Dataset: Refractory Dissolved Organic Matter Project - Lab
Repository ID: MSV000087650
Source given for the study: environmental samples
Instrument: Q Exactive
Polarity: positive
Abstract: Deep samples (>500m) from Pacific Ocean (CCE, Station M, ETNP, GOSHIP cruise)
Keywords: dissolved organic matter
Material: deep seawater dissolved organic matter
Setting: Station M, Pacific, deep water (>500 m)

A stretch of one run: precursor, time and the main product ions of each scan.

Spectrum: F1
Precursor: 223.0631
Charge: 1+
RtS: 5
MZ: [79.882, 93.881, 107.913, 125.876, 135.080, 141.890, 148.130, 163.076, 171.030, 177.090, 205.050, 205.085, 205.122, 223.061]
rel_int: [7.4, 7.0, 7.5, 7.0, 13.2, 7.3, 7.2, 13.7, 7.2, 13.6, 12.7, 15.4, 14.0, 100.0]

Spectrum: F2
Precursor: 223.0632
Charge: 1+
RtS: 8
MZ: [55.943, 67.030, 79.984, 105.947, 129.972, 135.080, 163.037, 163.074, 177.089, 181.085, 205.049, 205.085, 205.120, 223.062]
rel_int: [6.1, 5.8, 6.0, 6.4, 6.3, 6.6, 11.2, 13.5, 19.3, 9.8, 10.7, 15.1, 10.2, 100.0]

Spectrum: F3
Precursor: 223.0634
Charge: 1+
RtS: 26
MZ: [93.037, 108.954, 121.064, 149.059, 152.978, 163.038, 163.075, 177.054, 177.091, 195.065, 195.082, 195.117, 205.120, 223.062]
rel_int: [9.1, 10.2, 9.9, 13.4, 9.3, 14.1, 16.4, 9.2, 18.8, 14.0, 14.9, 17.1, 10.7, 100.0]

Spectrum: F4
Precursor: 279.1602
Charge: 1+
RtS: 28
MZ: [56.087, 74.887, 121.859, 149.023, 163.074, 167.034, 189.000, 219.064, 223.133, 233.079, 252.770, 261.112, 261.151, 279.160]
rel_int: [22.0, 21.2, 22.1, 100.0, 33.6, 26.4, 21.2, 22.8, 21.3, 24.5, 21.4, 52.6, 23.0, 65.6]

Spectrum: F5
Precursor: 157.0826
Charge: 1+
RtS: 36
MZ: [97.028, 129.069, 130.064, 142.077]
rel_int: [41.8, 75.2, 26.4, 100.0]

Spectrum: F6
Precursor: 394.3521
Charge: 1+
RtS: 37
MZ: [332.120, 350.167, 362.126, 362.167, 376.145, 376.184, 377.135, 377.174]
rel_int: [30.8, 34.7, 49.2, 35.4, 100.0, 83.0, 30.0, 51.3]

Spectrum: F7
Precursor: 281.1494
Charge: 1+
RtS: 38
MZ: [235.109, 235.143, 245.128, 249.122, 263.101, 263.138, 281.151]
rel_int: [0.5, 0.6, 1.4, 0.6, 1.1, 7.0, 100.0]

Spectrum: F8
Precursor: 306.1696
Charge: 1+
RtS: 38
MZ: [288.162, 306.172]
rel_int: [0.5, 100.0]

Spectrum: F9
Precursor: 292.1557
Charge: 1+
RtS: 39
MZ: [260.129, 274.104, 274.141, 292.156]
rel_int: [0.7, 0.9, 0.9, 100.0]

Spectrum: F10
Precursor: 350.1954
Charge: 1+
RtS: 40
MZ: [286.108, 290.105, 304.083, 304.121, 305.150, 318.100, 322.132, 332.077, 332.116, 332.153, 332.188, 333.108, 333.145, 350.196]
rel_int: [1.1, 1.0, 1.3, 2.3, 1.0, 1.1, 1.1, 1.5, 4.4, 2.5, 1.0, 1.5, 1.4, 100.0]

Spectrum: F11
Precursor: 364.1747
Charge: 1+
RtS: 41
MZ: [290.102, 300.086, 300.123, 304.121, 318.098, 318.137, 319.128, 332.119, 336.107, 346.093, 346.133, 346.173, 347.122, 364.175]
rel_int: [1.9, 1.6, 1.6, 1.9, 4.1, 2.2, 2.2, 3.5, 1.9, 4.2, 6.5, 3.6, 3.3, 100.0]

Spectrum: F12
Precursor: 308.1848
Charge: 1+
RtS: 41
MZ: [248.089, 262.106, 290.101, 290.141, 308.187]
rel_int: [1.1, 1.5, 2.3, 1.6, 100.0]

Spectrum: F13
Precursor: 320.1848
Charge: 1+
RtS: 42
MZ: [260.128, 292.121, 302.068, 302.107, 302.141, 320.187]
rel_int: [0.9, 0.9, 1.0, 2.0, 1.0, 100.0]

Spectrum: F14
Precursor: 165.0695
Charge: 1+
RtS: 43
MZ: [119.085, 123.080, 137.058, 137.096, 147.043, 147.079, 165.069]
rel_int: [0.8, 1.3, 1.1, 1.5, 0.7, 1.6, 100.0]

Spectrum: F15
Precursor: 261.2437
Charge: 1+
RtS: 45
MZ: [60.031, 77.040, 80.972, 148.954, 173.095, 187.074, 187.110, 190.051, 201.090, 215.105, 215.141, 219.099, 243.101, 243.138]
rel_int: [30.5, 35.2, 38.9, 38.7, 75.6, 84.2, 71.7, 32.4, 86.7, 100.0, 64.9, 67.3, 68.1, 91.6]

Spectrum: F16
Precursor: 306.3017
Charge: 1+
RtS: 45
MZ: [58.011, 89.059, 132.959, 153.201, 202.983, 210.887, 216.220, 218.083, 233.093, 246.081, 246.115, 260.091, 278.100, 288.125]
rel_int: [46.8, 100.0, 50.0, 50.9, 56.0, 50.9, 57.9, 53.4, 61.1, 88.9, 86.3, 69.4, 77.2, 67.2]

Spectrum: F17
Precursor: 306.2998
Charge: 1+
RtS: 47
MZ: [51.070, 52.024, 92.907, 107.926, 113.949, 115.970, 147.857, 246.927, 280.708, 298.275]
rel_int: [92.8, 92.5, 83.4, 81.8, 90.1, 92.0, 100.0, 89.8, 92.7, 82.8]

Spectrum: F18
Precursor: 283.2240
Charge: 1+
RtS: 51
MZ: [89.059, 111.043, 133.085, 223.070, 223.110, 237.086, 237.122, 241.120, 248.092, 255.064, 265.081, 265.119, 266.100, 283.224]
rel_int: [3.8, 5.0, 3.6, 3.8, 4.7, 6.9, 5.0, 3.4, 3.6, 3.5, 9.1, 9.8, 6.1, 100.0]

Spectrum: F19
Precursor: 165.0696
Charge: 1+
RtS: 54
MZ: [81.069, 105.069, 109.064, 119.085, 123.043, 123.080, 137.060, 137.070, 137.096, 141.064, 147.044, 147.080, 165.069]
rel_int: [0.6, 0.5, 0.9, 0.8, 0.6, 1.3, 1.5, 0.5, 1.1, 0.9, 0.9, 1.8, 100.0]

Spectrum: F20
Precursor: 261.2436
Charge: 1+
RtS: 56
MZ: [137.041, 143.085, 159.079, 173.096, 187.111, 201.090, 201.127, 215.071, 215.106, 215.142, 233.094, 234.893, 243.114, 243.138]
rel_int: [36.0, 37.4, 47.9, 93.9, 54.3, 57.6, 60.1, 73.3, 100.0, 69.5, 84.8, 38.2, 44.5, 91.6]

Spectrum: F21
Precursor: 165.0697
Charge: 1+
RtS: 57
MZ: [119.085, 121.101, 123.080, 137.060, 137.096, 147.080, 165.070]
rel_int: [1.1, 0.7, 1.5, 2.0, 1.3, 1.0, 100.0]

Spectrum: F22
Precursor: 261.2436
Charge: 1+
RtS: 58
MZ: [119.085, 145.099, 173.095, 187.074, 187.111, 201.089, 201.125, 215.069, 215.105, 215.138, 217.098, 219.099, 233.115, 243.136]
rel_int: [39.4, 40.8, 67.1, 62.3, 58.9, 100.0, 59.7, 85.5, 83.3, 39.2, 67.5, 51.3, 44.9, 72.4]

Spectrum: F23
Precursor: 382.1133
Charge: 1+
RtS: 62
MZ: [275.102, 291.095, 309.108, 319.091, 319.129, 323.124, 333.109, 337.107, 337.139, 347.088, 347.126, 351.118, 365.096, 365.135]
rel_int: [20.3, 20.6, 20.9, 43.3, 21.7, 28.6, 20.5, 40.6, 40.8, 31.4, 41.8, 35.8, 86.8, 100.0]

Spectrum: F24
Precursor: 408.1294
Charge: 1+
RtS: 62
MZ: [317.111, 345.107, 345.144, 347.124, 349.105, 363.115, 363.156, 365.136, 373.102, 377.101, 377.138, 391.111, 391.154, 392.101]
rel_int: [17.2, 37.8, 16.9, 21.9, 21.6, 47.0, 24.1, 13.9, 34.6, 14.1, 16.3, 100.0, 33.3, 18.2]

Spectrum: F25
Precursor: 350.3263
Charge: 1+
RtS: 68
MZ: [89.059, 261.124, 304.085, 304.122, 305.114, 306.144, 314.105, 314.142, 322.093, 332.080, 332.121, 332.159, 333.108, 333.145]
rel_int: [30.0, 14.3, 35.0, 43.4, 32.1, 23.3, 23.0, 14.0, 20.8, 25.1, 100.0, 33.4, 46.7, 19.7]

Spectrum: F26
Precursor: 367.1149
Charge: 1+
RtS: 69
MZ: [275.099, 293.111, 303.095, 305.111, 307.091, 321.106, 321.144, 322.126, 331.089, 331.127, 335.123, 349.101, 349.139, 367.112]
rel_int: [7.0, 6.9, 11.2, 8.2, 13.2, 28.5, 11.3, 8.3, 11.9, 7.8, 10.5, 47.2, 35.5, 100.0]

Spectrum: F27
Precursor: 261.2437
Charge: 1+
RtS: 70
MZ: [89.059, 114.914, 173.094, 187.075, 187.111, 201.090, 201.127, 215.070, 215.105, 215.143, 216.101, 219.135, 233.115, 243.113]
rel_int: [51.6, 34.5, 50.7, 36.5, 52.5, 73.4, 31.5, 49.5, 100.0, 33.2, 53.1, 53.9, 53.9, 63.4]

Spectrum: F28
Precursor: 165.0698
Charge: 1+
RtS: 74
MZ: [119.085, 123.080, 137.059, 137.070, 137.096, 141.065, 147.044, 147.080, 165.069]
rel_int: [0.9, 1.5, 1.7, 0.6, 1.8, 0.7, 0.7, 1.4, 100.0]

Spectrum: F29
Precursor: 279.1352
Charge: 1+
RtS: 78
MZ: [116.088, 133.017, 152.842, 164.069, 188.067, 208.094, 218.080, 220.096, 234.112, 252.121, 262.072, 262.103, 262.146, 263.104]
rel_int: [22.2, 21.5, 21.6, 26.5, 23.4, 37.2, 21.8, 41.1, 62.9, 37.6, 31.2, 100.0, 34.6, 24.0]

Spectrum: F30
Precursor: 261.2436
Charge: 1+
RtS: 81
MZ: [78.871, 173.094, 173.132, 187.075, 190.087, 190.192, 201.053, 201.089, 205.085, 215.105, 243.076, 243.101, 243.134, 244.095]
rel_int: [30.3, 44.1, 31.2, 57.2, 40.2, 33.0, 33.0, 68.6, 30.8, 100.0, 55.1, 66.2, 30.8, 49.3]
